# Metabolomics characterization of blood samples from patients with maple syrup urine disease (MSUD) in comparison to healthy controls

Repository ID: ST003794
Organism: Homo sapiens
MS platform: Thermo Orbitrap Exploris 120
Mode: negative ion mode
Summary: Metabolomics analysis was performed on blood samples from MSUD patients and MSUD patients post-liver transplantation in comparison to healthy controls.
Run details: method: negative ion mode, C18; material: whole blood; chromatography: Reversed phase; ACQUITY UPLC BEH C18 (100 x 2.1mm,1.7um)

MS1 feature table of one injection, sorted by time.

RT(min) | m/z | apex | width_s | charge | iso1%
5.78 | 393.900 | 4.2e5 | 28 | - | -
5.78 | 639.225 | 3.1e5 | 1 | 2 | 95
5.79 | 111.019 | 1.6e6 | 83 | - | -
5.79 | 162.830 | 6.3e5 | 8 | - | -
5.79 | 160.833 | 5.5e5 | 6 | - | -
5.79 | 112.922 | 3.6e6 | 70 | 1 | 14
5.79 | 209.094 | 6.4e5 | 19 | - | -
5.79 | 138.951 | 3.8e5 | 30 | - | -
5.79 | 231.124 | 3.0e5 | 2 | - | -
5.80 | 816.829 | 5.7e5 | 2 | - | -
5.80 | 138.889 | 4.3e5 | 22 | - | -
5.80 | 294.796 | 3.4e5 | 10 | - | -
5.80 | 257.139 | 2.9e5 | 3 | - | -
5.81 | 166.832 | 3.3e6 | 25 | - | -
5.81 | 169.934 | 4.9e5 | 21 | - | -
5.81 | 106.956 | 4.2e5 | 28 | - | -
5.81 | 542.246 | 4.0e5 | 2 | - | -
5.81 | 164.875 | 3.7e5 | 25 | - | -
5.82 | 159.878 | 7.3e5 | 26 | - | -
5.82 | 126.880 | 5.8e5 | 14 | - | -
5.82 | 96.927 | 5.6e5 | 36 | - | -
5.82 | 214.144 | 3.9e5 | 2 | - | -
5.82 | 164.796 | 3.8e5 | 28 | - | -
5.83 | 104.953 | 1.1e6 | 29 | - | -
5.83 | 343.223 | 9.5e5 | 2 | - | -
5.83 | 408.206 | 6.2e5 | 4 | - | -
5.83 | 260.863 | 4.1e5 | 7 | - | -
5.83 | 566.273 | 3.8e5 | 8 | - | -
5.83 | 199.097 | 3.0e5 | 2 | - | -
5.83 | 173.081 | 3.0e5 | 18 | - | -
5.83 | 397.114 | 7.5e5 | 2 | - | -
5.83 | 194.956 | 7.0e5 | 44 | - | -
5.83 | 627.298 | 5.2e5 | 2 | 2 | 75
5.83 | 169.086 | 3.8e5 | 7 | - | -
5.83 | 136.909 | 3.0e5 | 14 | - | -
5.84 | 232.843 | 2.7e6 | 29 | 1 | 24
5.84 | 216.937 | 2.3e6 | 101 | - | -
5.84 | 329.190 | 1.7e6 | 2 | - | -
5.84 | 255.069 | 1.7e6 | 2 | 1 | 10
5.84 | 131.889 | 1.7e6 | 39 | - | -
5.84 | 526.164 | 9.7e5 | 4 | 1 | 36
5.84 | 225.812 | 3.5e5 | 10 | - | -
5.84 | 156.966 | 3.1e5 | 7 | - | -
5.85 | 261.860 | 1.9e6 | 9 | 1 | 29
5.85 | 296.910 | 1.4e6 | 10 | 1 | 28
5.85 | 162.799 | 1.2e6 | 12 | - | -
5.85 | 238.835 | 1.0e6 | 13 | - | -
5.85 | 390.195 | 4.9e5 | 2 | - | -
5.85 | 255.124 | 3.8e5 | 3 | - | -
5.85 | 183.927 | 3.4e5 | 6 | - | -
5.85 | 151.873 | 3.3e5 | 12 | - | -
5.85 | 403.929 | 3.0e5 | 4 | - | -
5.86 | 139.921 | 3.8e6 | 58 | - | -
5.86 | 161.842 | 2.4e6 | 28 | - | -
5.86 | 263.105 | 1.6e6 | 2 | - | -
5.86 | 273.134 | 1.5e6 | 2 | - | -
5.86 | 259.863 | 1.4e6 | 9 | - | -
5.86 | 226.809 | 1.3e6 | 10 | - | -
5.86 | 114.919 | 1.1e6 | 56 | - | -
5.86 | 193.959 | 5.5e5 | 31 | - | -
5.86 | 163.001 | 5.3e5 | 13 | - | -
5.86 | 265.103 | 5.2e5 | 2 | - | -
5.86 | 125.096 | 4.1e5 | 3 | - | -
5.86 | 186.930 | 3.9e5 | 4 | - | -
5.86 | 164.874 | 3.7e5 | 16 | - | -
5.87 | 273.886 | 1.4e6 | 10 | - | -
5.87 | 160.804 | 1.1e6 | 18 | - | -
5.87 | 160.833 | 5.9e5 | 11 | - | -
5.87 | 164.797 | 3.8e5 | 12 | - | -
5.87 | 304.825 | 3.5e5 | 29 | - | -
5.87 | 353.142 | 2.9e5 | 11 | - | -
5.87 | 224.812 | 1.5e6 | 11 | - | -
5.87 | 201.113 | 1.3e6 | 3 | - | -
5.87 | 222.815 | 9.3e5 | 11 | - | -
5.87 | 263.857 | 9.2e5 | 8 | - | -
5.87 | 251.831 | 6.9e5 | 7 | - | -
5.87 | 180.899 | 6.8e5 | 25 | - | -
5.87 | 144.912 | 5.7e5 | 15 | - | -
5.87 | 162.830 | 5.5e5 | 5 | - | -
5.87 | 249.834 | 5.3e5 | 8 | - | -
5.87 | 161.902 | 4.4e5 | 7 | - | -
5.87 | 292.799 | 4.0e5 | 25 | - | -
5.88 | 306.939 | 3.0e6 | 45 | 1 | 34
5.88 | 162.801 | 1.1e6 | 22 | - | -
5.88 | 134.883 | 9.8e5 | 58 | - | -
5.88 | 160.880 | 9.2e5 | 17 | - | -
5.88 | 162.878 | 9.1e5 | 9 | - | -
5.88 | 228.160 | 6.2e5 | 2 | - | -
5.88 | 163.112 | 5.5e5 | 3 | - | -
5.88 | 286.881 | 4.9e5 | 7 | - | -
5.88 | 253.828 | 4.8e5 | 6 | - | -
5.88 | 288.879 | 4.6e5 | 8 | - | -
5.88 | 284.768 | 3.9e5 | 8 | - | -
5.89 | 206.908 | 2.3e6 | 42 | 1 | 15
5.89 | 152.972 | 1.2e6 | 17 | - | -
5.89 | 349.198 | 8.4e5 | 2 | - | -
5.89 | 256.835 | 7.1e5 | 12 | - | -
5.89 | 264.867 | 5.3e5 | 11 | - | -
5.89 | 198.876 | 4.8e5 | 41 | - | -
5.90 | 129.892 | 2.0e6 | 21 | - | -
5.90 | 218.934 | 1.2e6 | 59 | - | -
5.90 | 209.958 | 8.0e5 | 9 | - | -
5.90 | 319.926 | 7.8e5 | 3 | - | -
5.90 | 321.923 | 5.9e5 | 2 | - | -
5.90 | 213.113 | 4.6e5 | 4 | - | -
5.90 | 243.956 | 4.2e5 | 22 | - | -
5.90 | 225.113 | 3.4e5 | 7 | - | -
5.90 | 186.931 | 3.2e5 | 3 | - | -
5.90 | 314.794 | 3.1e5 | 15 | - | -
5.90 | 127.869 | 2.9e5 | 14 | - | -
5.91 | 355.206 | 7.2e5 | 2 | - | -
5.91 | 227.129 | 5.1e5 | 7 | - | -
5.91 | 163.846 | 3.4e5 | 6 | - | -
5.91 | 184.973 | 3.1e5 | 17 | - | -
5.91 | 115.039 | 3.0e5 | 2 | - | -
5.91 | 276.853 | 2.9e5 | 4 | - | -
5.91 | 228.806 | 5.5e5 | 10 | - | -
5.91 | 246.806 | 5.1e5 | 11 | - | -
5.91 | 254.838 | 4.7e5 | 14 | - | -
5.91 | 210.902 | 4.6e5 | 27 | - | -
5.91 | 282.770 | 4.4e5 | 9 | - | -
5.91 | 367.158 | 4.1e5 | 9 | - | -
5.91 | 181.973 | 3.2e5 | 2 | - | -
5.91 | 272.809 | 3.0e5 | 13 | - | -
5.91 | 316.790 | 2.9e5 | 12 | - | -
5.92 | 269.085 | 2.4e6 | 3 | - | -
5.92 | 233.927 | 6.0e5 | 11 | - | -
5.92 | 196.879 | 5.0e5 | 10 | - | -
5.92 | 266.864 | 4.8e5 | 10 | - | -
5.92 | 367.212 | 4.7e5 | 6 | - | -
5.92 | 327.127 | 4.0e5 | 3 | - | -
5.92 | 304.765 | 3.6e5 | 14 | - | -
5.92 | 278.850 | 3.4e5 | 7 | - | -
5.92 | 184.880 | 3.4e5 | 17 | - | -
5.92 | 227.809 | 2.9e5 | 10 | - | -
5.93 | 186.924 | 2.8e6 | 16 | - | -
5.93 | 185.927 | 2.6e6 | 14 | 1 | 13
5.93 | 369.228 | 1.0e6 | 5 | - | -
5.93 | 90.987 | 8.2e5 | 23 | - | -
5.93 | 184.934 | 8.1e5 | 14 | - | -
5.93 | 215.128 | 6.5e5 | 3 | - | -
5.93 | 667.190 | 6.4e5 | 3 | 1 | 37
5.93 | 357.221 | 5.2e5 | 2 | - | -
5.93 | 182.939 | 4.4e5 | 14 | - | -
5.93 | 370.177 | 3.6e5 | 13 | - | -
5.93 | 211.889 | 2.9e5 | 17 | - | -
5.94 | 707.177 | 1.5e6 | 4 | 1 | 39
5.94 | 182.885 | 6.6e5 | 18 | - | -
5.94 | 305.082 | 6.0e5 | 1 | - | -
5.94 | 159.102 | 4.5e5 | 2 | - | -
5.94 | 258.832 | 4.1e5 | 14 | - | -
5.94 | 393.228 | 4.0e5 | 10 | - | -
5.94 | 160.905 | 3.6e5 | 14 | - | -
5.94 | 248.080 | 3.0e5 | 17 | - | -
5.95 | 204.791 | 9.1e5 | 19 | - | -
5.95 | 208.786 | 7.5e5 | 14 | - | -
5.95 | 209.933 | 5.3e5 | 6 | - | -
5.95 | 165.128 | 4.9e5 | 3 | - | -
5.95 | 127.112 | 4.2e5 | 2 | - | -
5.95 | 385.168 | 3.1e5 | 14 | - | -
5.95 | 155.947 | 3.1e5 | 17 | - | -
5.95 | 371.244 | 7.1e5 | 3 | - | -
5.95 | 171.102 | 6.7e5 | 7 | - | -
5.95 | 183.138 | 5.9e5 | 4 | - | -
5.95 | 91.006 | 3.2e5 | 9 | - | -
5.96 | 329.233 | 3.1e6 | 4 | 1 | 18
5.96 | 177.091 | 3.0e6 | 2 | - | -
5.96 | 325.033 | 2.7e6 | 2 | 1 | 19
5.96 | 121.028 | 2.7e6 | 2 | - | -
5.96 | 289.069 | 2.3e6 | 2 | - | -
5.96 | 369.042 | 2.2e6 | 2 | - | -
5.96 | 385.917 | 1.5e6 | 2 | - | -
5.96 | 342.023 | 1.5e6 | 2 | - | -
5.96 | 210.007 | 1.5e6 | 2 | - | -
5.96 | 325.148 | 1.2e6 | 5 | - | -
5.96 | 393.021 | 1.2e6 | 2 | - | -
5.96 | 207.066 | 9.3e5 | 2 | - | -
5.96 | 154.969 | 8.8e5 | 14 | - | -
5.96 | 134.036 | 8.6e5 | 2 | - | -
5.96 | 318.998 | 8.4e5 | 2 | - | -
5.96 | 456.003 | 8.4e5 | 2 | 1 | 42
5.96 | 483.022 | 8.0e5 | 2 | - | -
5.96 | 295.014 | 7.8e5 | 2 | - | -
5.96 | 344.020 | 7.6e5 | 2 | - | -
5.96 | 428.984 | 7.1e5 | 2 | - | -
5.96 | 147.081 | 6.5e5 | 2 | - | -
5.96 | 382.992 | 6.4e5 | 1 | - | -
5.96 | 365.209 | 6.3e5 | 3 | - | -
5.96 | 306.059 | 6.1e5 | 2 | - | -
5.96 | 384.989 | 5.7e5 | 2 | - | -
5.96 | 418.956 | 5.1e5 | 2 | - | -
5.96 | 188.035 | 5.0e5 | 2 | - | -
5.96 | 376.216 | 5.0e5 | 5 | - | -
5.96 | 164.963 | 4.5e5 | 10 | - | -
5.96 | 395.243 | 4.3e5 | 7 | - | -
5.96 | 327.217 | 4.1e5 | 17 | - | -
5.96 | 415.263 | 3.8e5 | 3 | - | -
5.96 | 445.974 | 3.4e5 | 2 | - | -
5.97 | 352.052 | 4.7e5 | 2 | - | -
5.97 | 343.212 | 3.3e5 | 9 | - | -
